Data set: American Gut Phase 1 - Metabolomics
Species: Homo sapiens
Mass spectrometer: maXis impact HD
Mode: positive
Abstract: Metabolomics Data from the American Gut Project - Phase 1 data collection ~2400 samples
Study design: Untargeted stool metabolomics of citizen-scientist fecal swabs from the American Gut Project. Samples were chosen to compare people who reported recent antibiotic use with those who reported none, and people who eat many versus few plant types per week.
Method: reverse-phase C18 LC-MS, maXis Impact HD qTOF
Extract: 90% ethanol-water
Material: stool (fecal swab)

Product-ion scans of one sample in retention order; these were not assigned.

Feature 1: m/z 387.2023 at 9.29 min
95.083 87,
97.102 87,
133.090 79,
250.067 51,
256.231 73,
260.109 45,
341.199 45,
358.277 98,
367.374 67,
385.193 121,
385.258 292,
385.289 205,
387.197 999

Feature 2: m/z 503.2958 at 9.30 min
80.949 270,
82.942 330,
118.087 310,
203.124 370,
224.900 290,
245.074 200,
247.082 160,
319.130 250,
360.319 350,
399.231 290,
408.825 250,
411.261 240,
437.159 170,
437.193 250,
456.090 250,
457.282 410,
457.823 210,
457.984 200,
477.387 190,
478.832 250,
496.948 320,
501.223 230,
501.281 469,
501.352 999

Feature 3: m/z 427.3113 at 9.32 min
102.052 500,
132.039 500,
149.103 999,
161.057 290,
173.074 354,
185.153 531,
207.034 435,
369.224 483,
424.482 451,
425.256 338,
425.303 371,
425.491 676

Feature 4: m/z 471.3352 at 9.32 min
80.947 50,
140.068 63,
172.139 65,
177.115 72,
195.119 54,
235.239 77,
257.097 43,
267.159 68,
289.142 59,
292.188 36,
342.769 36,
410.482 47,
425.266 68,
427.273 43,
429.892 70,
430.992 56,
469.212 56,
469.253 104,
471.328 999

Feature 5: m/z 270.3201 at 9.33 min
79.050 586,
85.100 999,
183.177 565,
235.064 695,
240.067 500,
254.251 999

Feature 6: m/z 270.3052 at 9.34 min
81.032 764,
85.104 793,
161.115 647,
233.078 999,
233.222 882

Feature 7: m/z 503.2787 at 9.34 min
84.044 105,
89.055 82,
119.087 82,
139.122 105,
157.016 79,
163.151 82,
173.160 135,
202.996 79,
232.141 79,
252.157 92,
260.038 92,
305.237 89,
323.191 56,
333.909 82,
336.088 69,
337.158 85,
337.200 85,
338.961 95,
375.249 69,
411.299 53,
445.212 85,
455.025 62,
457.230 85,
457.283 89,
459.317 66,
484.364 89,
500.513 95,
501.324 223,
501.376 270,
503.283 999

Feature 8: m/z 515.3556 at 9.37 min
84.032 52,
84.045 59,
90.975 57,
98.918 52,
98.983 79,
125.091 66,
144.063 52,
176.965 54,
182.087 45,
262.259 50,
283.266 102,
284.814 66,
285.182 57,
290.171 77,
295.244 59,
306.230 54,
334.251 63,
349.865 43,
390.746 36,
435.367 48,
453.243 43,
455.117 39,
467.350 66,
469.307 39,
472.989 50,
482.260 48,
512.463 41,
512.508 116,
513.335 50,
513.381 50,
513.514 91,
515.350 999

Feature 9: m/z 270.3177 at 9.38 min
85.103 999,
123.038 750,
214.120 964,
215.098 820,
237.107 964

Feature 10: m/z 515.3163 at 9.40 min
87.043 885,
102.093 409,
131.077 431,
133.088 658,
176.957 545,
181.957 726,
185.945 999,
187.037 500,
208.918 908,
215.140 522,
228.225 363,
256.266 931,
267.162 431,
267.862 681,
283.266 477,
299.069 500,
339.173 545,
347.179 477,
363.827 568,
384.148 726,
457.275 454,
459.816 568,
469.311 726,
495.490 885,
512.366 477,
512.497 726,
513.328 431

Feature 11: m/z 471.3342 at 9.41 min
88.048 65,
147.113 52,
166.092 80,
275.205 54,
383.323 31,
411.287 43,
468.542 42,
469.194 29,
469.258 33,
469.310 54,
469.365 43,
471.328 999

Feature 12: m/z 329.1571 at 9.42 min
87.043 85,
95.084 64,
98.983 61,
180.920 69,
222.991 101,
225.109 87,
263.883 45,
281.905 64,
283.149 164,
284.809 66,
286.296 66,
293.176 69,
299.311 72,
310.291 48,
310.311 58,
311.258 72,
327.384 64,
329.156 999

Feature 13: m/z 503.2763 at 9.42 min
133.101 73,
227.101 85,
245.939 81,
273.187 93,
311.294 51,
339.251 46,
342.146 105,
372.839 44,
381.293 46,
399.231 107,
400.229 42,
411.274 51,
443.322 68,
444.807 71,
457.239 51,
457.277 127,
458.276 66,
481.972 46,
500.418 46,
501.331 169,
501.388 93,
503.281 999

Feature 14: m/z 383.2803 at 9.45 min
85.099 52,
87.043 49,
111.053 106,
113.027 52,
114.092 64,
165.046 58,
167.181 82,
191.178 82,
203.129 64,
204.084 64,
218.205 64,
323.252 88,
338.345 155,
339.197 58,
339.340 67,
381.181 82,
381.232 213,
381.309 52,
383.276 999

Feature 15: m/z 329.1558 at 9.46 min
115.076 78,
162.904 59,
193.107 103,
228.155 65,
247.098 100,
283.156 72,
283.286 68,
290.962 65,
301.126 62,
311.219 68,
327.167 84,
327.232 59,
327.380 62,
329.161 999

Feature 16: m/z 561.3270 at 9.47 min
124.085 213,
135.112 71,
183.093 78,
185.153 53,
198.003 55,
230.081 44,
231.071 53,
255.230 42,
281.294 55,
282.277 362,
299.312 133,
309.325 55,
310.315 258,
317.284 44,
361.001 60,
362.101 73,
369.193 44,
391.117 47,
391.195 49,
405.188 44,
457.277 60,
479.313 44,
485.220 40,
498.914 51,
515.312 113,
527.390 44,
547.325 40,
553.117 38,
554.057 42,
558.021 38,
558.368 64,
559.034 67,
559.124 71,
559.380 813,
559.519 446,
561.326 999

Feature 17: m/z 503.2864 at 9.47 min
90.979 53,
110.032 46,
125.132 49,
132.101 65,
137.052 67,
246.113 79,
298.207 39,
313.960 42,
366.001 46,
370.327 49,
399.145 74,
399.259 65,
411.273 46,
427.225 51,
445.326 46,
457.280 65,
458.414 56,
463.026 42,
465.300 51,
478.391 77,
501.293 51,
501.331 139,
501.374 132,
503.285 999

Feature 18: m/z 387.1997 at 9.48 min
91.922 38,
219.058 55,
283.147 66,
339.345 40,
340.355 77,
341.200 168,
381.915 51,
385.258 359,
387.199 999

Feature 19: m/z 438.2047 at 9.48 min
98.983 999,
116.995 126

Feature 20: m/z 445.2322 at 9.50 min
107.972 126,
123.122 84,
132.103 59,
167.088 59,
175.134 91,
178.115 73,
184.885 66,
265.169 105,
280.126 91,
357.184 66,
395.116 56,
399.234 63,
402.084 80,
426.263 87,
429.083 59,
442.283 73,
443.093 59,
443.331 999

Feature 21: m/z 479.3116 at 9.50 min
98.984 999,
100.985 78,
124.935 90,
131.054 90,
133.066 69,
240.874 57,
256.263 66,
267.181 66,
283.172 81,
302.130 48,
421.366 48,
431.288 105,
431.355 54,
435.369 120,
476.409 72,
477.326 111

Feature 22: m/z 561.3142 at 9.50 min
90.976 42,
104.024 46,
124.089 201,
126.055 58,
129.072 54,
164.104 46,
185.109 74,
202.009 58,
205.130 46,
282.284 171,
299.271 56,
309.326 46,
310.251 42,
310.314 237,
326.172 60,
327.335 86,
354.969 46,
381.767 60,
393.173 68,
419.223 54,
494.553 40,
515.313 82,
516.340 52,
536.888 98,
558.511 56,
559.383 999,
559.441 62,
559.519 460,
559.582 64,
559.611 58

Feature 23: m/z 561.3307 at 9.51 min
87.043 48,
91.059 56,
124.087 46,
125.073 50,
130.059 57,
159.118 57,
190.893 46,
201.160 52,
233.178 54,
243.155 83,
277.186 70,
282.220 63,
282.277 391,
299.304 63,
299.329 50,
309.328 61,
310.311 250,
311.308 48,
327.332 48,
355.314 52,
357.070 59,
449.342 83,
457.278 82,
479.326 65,
515.320 139,
516.329 61,
519.460 44,
536.231 54,
543.968 50,
545.125 44,
558.351 87,
559.303 44,
559.377 839,
559.464 52,
559.521 308,
561.324 999

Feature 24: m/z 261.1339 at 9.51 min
90.977 110,
176.091 55,
199.050 63,
217.164 63,
259.074 83,
259.118 83,
261.131 999

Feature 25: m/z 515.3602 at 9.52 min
98.982 67,
102.091 45,
119.079 52,
133.087 45,
147.082 74,
149.126 57,
171.137 52,
182.969 67,
244.965 42,
249.147 47,
276.254 50,
283.268 119,
284.272 79,
293.815 47,
301.818 52,
349.009 67,
355.163 50,
358.130 50,
370.242 62,
383.259 47,
385.170 69,
401.287 62,
411.258 67,
435.344 50,
435.374 57,
470.287 67,
495.471 74,
512.474 87,
513.416 87,
515.353 999

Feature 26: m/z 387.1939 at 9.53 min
161.133 65,
168.072 42,
171.013 60,
221.089 67,
241.109 50,
248.099 65,
283.142 70,
323.318 47,
341.190 195,
371.220 45,
385.253 215,
385.303 180,
387.197 999

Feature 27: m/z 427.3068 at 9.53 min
90.974 158,
155.071 42,
167.058 52,
190.906 66,
225.118 54,
232.091 62,
258.881 39,
261.219 56,
312.837 37,
337.302 37,
338.340 62,
366.252 33,
395.189 62,
412.426 48,
413.272 58,
425.188 54,
425.287 39,
425.502 35,
427.303 999

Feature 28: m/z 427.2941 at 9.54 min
90.973 999,
135.117 604,
156.098 673,
157.065 673,
160.047 395,
239.138 673,
258.891 511,
359.953 511,
365.022 418,
369.248 975,
379.298 511,
380.302 534,
411.313 395,
424.466 395,
425.087 441,
425.213 534,
425.291 860

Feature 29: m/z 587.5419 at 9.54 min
80.948 83,
82.950 83,
96.087 63,
99.081 110,
108.987 50,
138.067 77,
147.054 72,
269.130 66,
277.100 44,
283.264 55,
288.944 72,
290.003 83,
306.281 47,
308.324 63,
325.226 83,
359.976 47,
415.205 58,
417.221 77,
418.978 69,
481.324 61,
486.369 69,
525.347 94,
539.875 58,
558.040 69,
559.009 72,
568.454 63,
584.354 171,
585.398 72,
587.547 999

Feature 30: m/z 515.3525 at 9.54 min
84.042 46,
98.985 72,
114.136 50,
181.956 59,
187.154 44,
245.098 53,
256.267 101,
260.104 44,
268.995 55,
283.176 55,
289.139 37,
298.837 57,
300.008 75,
313.307 46,
326.162 39,
376.398 42,
419.222 48,
443.352 92,
455.731 81,
459.110 48,
468.219 46,
470.897 59,
509.660 59,
512.497 114,
513.391 79,
513.506 35,
515.357 999
